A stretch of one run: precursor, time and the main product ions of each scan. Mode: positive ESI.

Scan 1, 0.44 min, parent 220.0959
83.0487 378
83.0842 196
95.0595 164
96.0426 196
107.0829 166
111.0437 176
119.0837 236
122.0626 202
123.0675 170
133.0593 168
136.0375 465
136.0468 448
146.0983 232
154.0857 167
174.0894 999
175.0932 179
202.0874 796
220.0990 618

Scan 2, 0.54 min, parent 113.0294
51.0220 414
53.0377 301
54.0329 679
55.9316 372
56.9627 54
58.9919 465
63.0214 174
64.0247 92
68.0489 259
68.9761 166
68.9956 272
70.9941 999
72.9391 90
85.0084 434
89.0384 37
97.0105 213

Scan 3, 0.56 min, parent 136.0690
65.0280 157
80.0409 178
81.0621 88
82.0526 97
82.0608 79
91.0420 178
92.0371 141
93.0459 169
94.0292 218
94.0545 127
96.0343 81
109.0381 106
110.0220 80
110.0492 168
119.0242 999
120.0277 143
120.0385 85
123.0556 751

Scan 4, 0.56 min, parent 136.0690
51.0145 133
53.0299 386
55.0200 302
64.0068 111
65.0036 999
65.0285 260
66.0343 105
67.0191 612
67.0446 187
78.0219 131
80.0405 253
81.0220 149
92.0135 599
93.0475 111
94.0543 673
95.0604 101
107.0428 113
119.0235 384

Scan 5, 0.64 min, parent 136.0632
52.9457 9
53.0419 8
65.0375 25
77.0368 20
80.9925 10
81.9345 23
82.0621 17
94.0395 10
95.0050 14
108.0426 12
109.0632 15
109.9779 14
110.0715 14
110.0947 18
119.0353 36
122.0554 9
123.0650 22
136.0614 999

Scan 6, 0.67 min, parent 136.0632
65.0113 14
69.0279 8
79.0518 9
79.9423 10
80.0576 7
81.9368 23
82.0617 8
94.0396 20
94.9793 15
96.0768 8
107.0568 7
108.0437 12
109.0439 9
119.0345 40
119.0592 6
120.0357 17
123.0934 11
136.0619 999

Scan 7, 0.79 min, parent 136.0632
66.0237 65
66.9953 94
67.0102 140
78.0093 79
80.0283 89
81.0135 137
81.0475 72
92.0005 60
94.0165 246
96.0436 78
108.0196 113
108.0563 121
109.0508 210
110.0328 94
110.0589 53
117.0297 59
119.0106 999
123.0377 53

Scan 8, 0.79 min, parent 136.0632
54.0123 152
55.0087 557
55.0354 271
56.0265 288
64.9915 999
65.0178 199
67.0058 611
68.9583 123
68.9752 138
75.0007 181
77.0172 160
92.0009 920
92.0260 199
93.0012 151
93.0325 164
94.0144 121
106.0381 169
119.0127 899

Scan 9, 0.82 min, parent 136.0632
53.0185 158
65.0163 349
67.0079 168
67.0329 159
77.0142 358
78.0095 243
80.0264 170
91.0309 443
93.0322 304
94.0404 582
108.0187 188
108.0447 341
108.0543 225
109.0527 277
111.0670 235
119.0106 999
121.0088 181
121.0463 185

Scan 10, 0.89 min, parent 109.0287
53.0347 999
54.0393 136
55.0139 332
55.0507 112
65.0330 148
67.0135 105
67.0497 139
68.0154 55
68.9920 351
69.9966 51
71.0098 211
77.0324 154
80.0445 98
81.0553 46
82.0608 272
83.9495 68
84.0714 54
94.0342 44

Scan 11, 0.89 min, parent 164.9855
56.9602 765
66.9824 246
78.0293 444
78.0415 215
80.9599 914
82.9753 513
83.0544 363
93.0260 229
94.9747 680
107.0525 249
108.9523 411
108.9904 999
110.0894 276
136.0737 251
136.9869 567
137.0778 193
138.0895 346
140.0394 357

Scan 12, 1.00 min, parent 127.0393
51.0168 171
53.0340 999
54.0369 101
55.0115 182
57.0267 128
65.0327 200
68.9912 80
70.0620 155
71.0057 174
71.0792 155
77.0329 684
81.0278 154
90.9607 146
97.0201 80
102.0257 101
103.0480 899
109.0226 249
115.0455 139

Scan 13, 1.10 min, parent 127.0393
51.0112 703
52.9898 54
53.0261 270
54.0279 61
55.9203 75
56.0395 156
57.9242 88
70.0537 61
74.0036 148
75.0119 640
76.0040 681
77.0255 999
78.0193 154
78.0320 257
101.0242 69
102.0314 353
103.0362 81
127.0388 233

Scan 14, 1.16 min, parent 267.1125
119.0502 69
130.0603 204
142.0427 87
144.0996 54
167.0500 275
168.0616 63
169.0679 65
193.0728 98
196.0878 71
204.0366 58
207.0839 85
211.0773 368
221.0993 60
223.0786 999
224.0815 122
238.0744 65
249.0937 143
250.0930 121

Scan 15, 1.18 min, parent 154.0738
57.0138 103
57.0240 140
68.0427 47
70.0575 999
84.0653 35
86.0882 82
95.0589 30
107.0636 41
112.0468 73
113.0632 135
124.0265 28
125.0592 116
126.0709 174
126.1184 26
127.0456 82
127.0768 78
137.0616 88
138.1161 120

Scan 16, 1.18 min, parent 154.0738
54.0294 37
57.0139 150
58.0198 61
65.0340 37
67.0507 33
70.0588 999
71.0306 77
71.0607 73
77.0326 48
84.0240 89
98.0393 149
110.0533 60
112.0142 49
123.0237 68
125.0277 51
126.0315 43
137.0654 44
138.1162 51

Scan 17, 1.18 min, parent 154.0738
57.0129 125
64.0149 63
65.0300 38
69.0123 40
70.0569 999
71.0289 94
71.0615 105
77.0314 187
82.0573 45
91.0459 67
94.0579 92
95.0529 80
97.9969 42
101.0281 49
109.0651 34
113.0221 31
122.0743 94
128.0521 205

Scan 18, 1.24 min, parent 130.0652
58.0600 538
59.0704 102
60.0741 99
67.0486 97
73.0225 142
74.0253 52
75.0233 62
76.0236 62
77.0314 999
78.0352 42
79.0484 49
102.0392 80
103.0482 658
104.0421 334
105.0600 107
116.0479 40
117.0504 252
128.0433 178

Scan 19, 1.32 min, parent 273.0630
109.1006 637
164.0656 798
177.0478 999
188.0632 471
205.0501 297
209.1193 451
211.1353 687
234.1015 324
244.0818 438
255.0960 841
257.0362 224
257.0709 519
258.1516 348

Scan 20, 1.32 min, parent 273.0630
95.0792 98
106.9794 113
109.0928 132
116.0488 195
127.1022 101
151.1170 64
173.0768 87
199.1223 59
201.0345 126
203.0748 81
206.0552 69
217.0711 72
217.1035 71
228.0627 71
229.0577 73
239.1123 103
257.1124 71
273.0593 999

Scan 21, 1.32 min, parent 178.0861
84.0732 312
98.0594 556
105.0257 295
108.0419 298
119.0287 315
122.0525 362
126.0478 589
132.0542 345
135.0747 308
138.0829 585
147.0789 417
152.1011 538
153.0488 431
160.0271 420
160.0607 271
162.0843 999
163.0842 413
164.0703 409

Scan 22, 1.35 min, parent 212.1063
53.0114 410
68.0217 368
77.0102 999
79.0257 426
82.0403 322
90.0099 328
93.0226 446
110.0275 310
115.0188 657
118.0193 338
128.0286 312
129.0370 437
141.0393 508
142.0327 341
152.0256 932
166.0376 297
167.0357 515
168.0413 496

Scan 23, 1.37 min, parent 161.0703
60.0632 432
92.0266 293
108.0355 196
122.0366 213
130.0457 223
131.0615 271
133.9816 564
134.0034 463
134.0717 461
135.0215 518
135.0571 216
136.0497 999
145.0572 195
146.0383 557
146.0712 610
147.0417 402
147.0713 185
161.0728 511

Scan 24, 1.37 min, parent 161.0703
56.0321 208
56.9469 299
65.0199 958
67.0343 197
77.0181 999
78.0117 507
79.0212 459
79.0313 358
90.0093 196
91.0336 340
92.0129 248
92.0380 214
106.0455 329
107.0518 252
117.0358 287
120.0561 294
132.0596 408
146.0348 226

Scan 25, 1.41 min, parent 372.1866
69.0288 588
81.0297 500
108.0747 450
116.0083 699
116.0599 553
120.0397 886
124.0693 555
134.0607 500
144.0748 536
148.0325 902
154.0479 596
169.0707 999
171.1069 407
202.0767 513
210.0781 570
223.0721 489
260.0936 536
270.1631 452

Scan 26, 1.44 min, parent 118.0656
58.0606 67
59.0662 37
60.9816 65
62.9297 35
90.9060 16
91.0520 125
92.0470 87
93.0681 184
94.0349 65
103.0508 153
118.0622 999

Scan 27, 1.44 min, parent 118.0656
51.0210 64
52.0257 103
55.0516 47
56.0545 45
57.9680 13
58.0620 125
65.0358 254
68.0470 42
77.0376 310
91.0507 999
92.0436 45
92.0565 160
93.0689 96
94.0369 222
103.0518 347
105.0564 43
105.0989 12
118.0619 946

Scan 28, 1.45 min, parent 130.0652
58.0615 125
59.0714 497
60.0761 467
60.9322 123
72.0756 176
73.0235 342
91.0503 256
92.0436 126
103.0505 725
105.0658 999
106.0335 361
106.0611 165
117.0588 195

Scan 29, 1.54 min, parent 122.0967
51.0210 74
53.0378 104
56.0466 226
56.9406 133
66.0443 59
67.0392 73
67.0531 195
70.0611 210
77.0359 360
78.0317 247
79.0509 71
80.0473 999
92.0452 123
94.0614 300
96.0392 74
105.0509 111
108.0431 127
122.0938 800

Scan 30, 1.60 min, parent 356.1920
127.0376 144
131.0559 80
137.0603 90
148.0770 169
180.0938 140
210.1028 90
215.0731 131
222.1177 78
249.1445 143
270.1024 80
284.1259 97
287.1747 184
310.1901 80
311.1751 144
312.1522 99
339.1649 81
341.1407 240
356.1935 999

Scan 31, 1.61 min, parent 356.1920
55.0532 613
86.0952 572
105.0695 857
131.0693 563
135.0519 513
146.0562 655
147.0644 613
147.0887 571
162.0495 606
162.0720 496
183.0914 596
221.1066 999
237.0697 489
253.0959 528
264.1374 541
268.0916 508
296.1179 755
313.1179 954

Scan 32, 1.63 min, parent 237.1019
57.0676 35
91.0542 48
137.0673 34
138.0524 30
150.0650 42
167.0571 184
181.0466 48
192.1431 31
195.0522 28
209.0663 63
209.1203 68
210.0673 35
211.0836 46
219.1320 38
221.0999 61
222.0856 42
222.1065 44
237.0999 999

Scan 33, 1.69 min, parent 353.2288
72.0773 15
73.0664 45
111.0444 11
223.1264 20
235.1665 16
252.0661 26
256.0810 23
272.0868 24
284.1609 13
309.1660 9
311.1462 14
335.8412 11
337.1521 9
337.2217 10
338.1309 24
338.1868 20
339.1412 20
353.2271 999

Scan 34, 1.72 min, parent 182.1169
69.0698 140
70.0718 87
82.0611 120
110.0936 90
114.0565 34
117.0687 44
134.0485 61
136.1098 999
138.0894 199
154.0638 50
154.1183 49
155.0655 43
155.0873 51
156.0846 130
164.0754 143
165.0648 125
167.0771 38
182.1140 861

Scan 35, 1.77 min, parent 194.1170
57.0671 312
69.0673 147
80.0462 232
84.0416 247
108.0395 98
124.0775 105
127.0551 120
138.0513 317
139.0695 128
148.1055 125
163.0860 110
163.1475 120
167.0619 163
167.0995 148
167.1238 108
168.0818 82
176.1390 144
194.1145 999

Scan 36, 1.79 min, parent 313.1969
70.0640 45
141.0853 51
159.0429 40
164.9999 42
168.0331 33
189.0984 27
226.0833 20
228.0943 14
231.1008 15
252.0942 10
256.0957 16
270.1180 34
286.0408 17
297.0856 20
298.1355 26
298.1722 8
299.0975 26
313.1954 999

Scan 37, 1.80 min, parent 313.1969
105.0729 71
128.1057 86
139.0896 70
151.0735 87
161.0545 77
163.0690 69
177.0896 92
179.0785 87
184.1060 84
200.1029 115
203.0458 102
232.1280 118
239.0905 65
257.0986 81
258.1417 93
268.1717 93
271.1584 65
313.1961 999

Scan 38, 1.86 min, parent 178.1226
55.0540 328
67.0515 146
69.0665 222
83.0670 192
93.0726 141
96.0397 153
96.0768 136
110.0589 188
111.0625 175
122.0575 999
133.0930 117
136.0368 178
139.0930 222
150.1246 427
153.0514 224
160.1084 809
161.1125 237
178.1189 701

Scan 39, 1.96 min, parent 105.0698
51.0145 75
53.0327 42
55.0312 82
65.0293 78
67.0450 65
77.0294 999
78.0354 46
79.0438 376
80.0467 40
91.0452 48
93.0315 10
102.0420 41
102.9947 27
103.0452 89

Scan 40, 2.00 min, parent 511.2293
127.0333 11
154.0882 20
160.0349 17
274.1312 26
305.0676 21
327.0972 14
361.1552 15
424.8112 15
455.1900 7
471.1069 9
479.1330 10
494.2754 9
494.3939 12
497.2390 13
497.3246 23
511.2268 999

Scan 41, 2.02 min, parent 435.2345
83.0079 9
113.0562 16
200.0722 9
237.0579 11
251.1054 8
256.0260 11
303.1081 14
310.1507 9
358.1512 11
358.8638 8
372.0794 18
379.1572 12
380.1645 10
388.2067 11
393.2205 10
418.2159 10
420.2035 10
435.2310 999

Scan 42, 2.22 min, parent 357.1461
130.0483 21
186.0921 28
212.1427 12
213.1360 10
255.0806 10
262.2324 11
273.1156 17
276.1332 41
294.0740 20
311.2003 36
318.1407 8
339.1856 21
342.2134 17
357.1459 999

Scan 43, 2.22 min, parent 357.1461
121.0880 395
133.0989 402
156.0854 129
173.0559 583
187.0744 209
190.0899 608
200.0783 515
229.0939 235
230.1142 386
247.1404 186
275.1404 359
285.0890 183
288.1271 143
296.1677 213
303.1556 382
314.2794 173
330.1877 315
344.1986 999

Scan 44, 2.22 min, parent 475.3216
79.0548 101
133.0816 77
152.0936 32
181.0797 63
184.0739 37
199.0584 40
208.0826 82
209.1116 26
237.8927 43
240.1411 45
256.0912 35
307.1090 58
316.0864 34
344.0947 28
349.1758 26
392.4231 35
460.2300 25
475.3249 999

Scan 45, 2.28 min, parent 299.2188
283.0957 101
299.2180 999

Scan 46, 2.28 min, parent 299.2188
100.0700 253
105.0301 86
174.1214 65
178.1584 251
206.0814 48
271.0602 50
282.1529 63
299.2157 999

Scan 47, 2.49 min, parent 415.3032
415.3033 999
415.5068 41
415.6485 63

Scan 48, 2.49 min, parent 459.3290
459.3251 999

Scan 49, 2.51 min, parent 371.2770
73.0486 999
266.9933 49

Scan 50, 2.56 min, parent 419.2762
52.9880 71
67.0457 149
82.9984 347
112.0393 999
141.0343 281
142.0467 724
155.0532 52
171.0520 150
171.1003 432
172.0522 338
199.0746 461
293.0891 173
293.1322 164
333.1575 125
378.0502 201

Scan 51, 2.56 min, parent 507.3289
85.0876 834
155.0486 791
271.2530 999
421.2048 610
473.3293 317
479.3365 347

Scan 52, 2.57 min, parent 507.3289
52.9900 291
82.9957 527
98.0249 356
112.0388 999
155.0484 372
156.0592 449
186.0730 367
187.0742 199
200.0907 253
243.1018 160
257.9396 127
260.0987 143
261.1090 158
287.1238 288
421.2030 552
504.4819 33

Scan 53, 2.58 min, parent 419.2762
52.9930 161
68.0124 537
82.9994 965
97.0885 990
171.0567 475
235.0943 255
292.1118 999
333.1448 274
336.1548 323

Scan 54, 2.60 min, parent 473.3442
71.0761 494
97.0524 569
129.0806 177
133.0755 728
166.0863 311
188.1389 312
209.1411 347
235.1234 741
264.2223 459
316.1711 451
325.1862 185
329.2394 273
369.2554 419
419.2126 999
431.2198 212
456.3432 742
456.9464 174
471.4435 299

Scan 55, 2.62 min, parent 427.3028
74.0267 5
165.0920 7
271.1483 17
412.2730 6
427.3002 999

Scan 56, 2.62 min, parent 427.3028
73.0478 9
85.0976 18
89.0548 22
121.0632 29
163.1100 16
165.0898 11
271.1494 31
382.2752 6
427.3008 999

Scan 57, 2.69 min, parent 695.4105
242.2930 8
283.2695 15
339.3323 12
385.1675 9
417.2137 10
435.3093 17
542.3125 16
571.3677 24
634.3935 11
677.2731 12
695.4092 999

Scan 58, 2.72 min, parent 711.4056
251.1730 14
349.1813 11
398.2727 65
439.2311 25
448.3124 14
611.4395 28
616.9709 8
645.4235 49
646.4313 70
647.4362 21
653.4000 17
658.3398 29
661.4482 25
662.4540 12
694.4533 21
711.4024 999

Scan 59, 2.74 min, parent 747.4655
391.2484 6
747.4708 999

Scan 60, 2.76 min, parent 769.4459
300.1479 6
454.1824 17
529.8488 10
531.1010 10
639.7533 9
677.4288 11
705.4450 45
719.4952 33
769.4495 999

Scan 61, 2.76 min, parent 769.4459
363.2621 36
438.4479 30
459.3194 14
509.3195 16
526.7113 12
596.7126 25
599.7065 20
686.3932 17
687.4459 27
696.0294 16
705.4572 12
719.4672 16
723.3586 16
723.4313 27
723.4778 31
739.4331 35
767.7758 19
769.4478 999

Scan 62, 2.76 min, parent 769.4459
88.9966 53
123.0865 48
185.1183 43
195.0029 37
219.1760 39
301.2083 180
347.1625 54
412.1686 78
428.1638 43
429.2950 55
493.2146 38
657.3932 39
679.3979 47
697.3996 101
698.3939 42
712.4372 40
722.3934 45
769.4478 999

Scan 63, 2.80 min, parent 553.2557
89.0580 321
107.0070 110
122.0598 53
154.1306 83
229.0852 43
264.2056 61
282.2875 88
285.1130 55
300.1231 55
415.2118 16
419.1776 343
420.1840 54
513.4385 93
519.3915 72
553.2551 999

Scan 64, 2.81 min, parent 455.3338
455.3358 999

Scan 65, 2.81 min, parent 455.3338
69.0684 447
119.0876 999
123.0846 869
143.0924 579
173.1363 846
193.0999 245
237.1278 125
264.1101 642
369.2139 374
428.1815 844
436.2426 416

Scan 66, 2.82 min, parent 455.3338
455.3356 999

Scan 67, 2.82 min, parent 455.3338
455.3357 999

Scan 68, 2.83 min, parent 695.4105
59.0489 36
81.0320 19
89.0590 17
311.2955 15
340.3487 34
424.7996 12
439.2962 9
642.0868 22
695.4119 999

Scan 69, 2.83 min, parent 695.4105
73.0470 55
90.0635 21
127.1468 25
253.1938 24
311.2896 32
317.1750 83
379.0924 18
387.2347 16
519.4600 15
535.9333 8
658.4554 22
679.4445 29
693.2589 20
693.7780 20
695.4153 999

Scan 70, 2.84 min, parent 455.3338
455.1625 15
455.2527 7
455.3326 999
455.6642 6

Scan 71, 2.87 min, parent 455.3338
215.1848 7
455.3354 999

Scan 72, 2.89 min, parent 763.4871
71.0858 11
128.0567 9
242.2831 13
274.1614 13
430.2909 9
585.8309 6
613.7488 7
697.3615 8
727.4454 15
729.4648 9
745.4347 8
746.4536 15
751.6833 5
759.3707 6
759.5104 6
763.4840 999

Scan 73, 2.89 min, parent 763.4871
89.0557 15
182.1078 14
215.0490 9
233.1662 9
332.2254 12
411.2771 18
413.0305 10
435.2252 10
528.1565 14
579.2173 12
622.9934 10
635.2868 11
669.5991 24
690.0394 13
729.4441 12
730.4586 15
747.9482 18
763.4815 999

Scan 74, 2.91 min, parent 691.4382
466.3081 9
674.4144 5
675.4354 18
676.4380 12
691.4410 999

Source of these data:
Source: Antarctic bacteria
Acquired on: Agilent QTOF
Study: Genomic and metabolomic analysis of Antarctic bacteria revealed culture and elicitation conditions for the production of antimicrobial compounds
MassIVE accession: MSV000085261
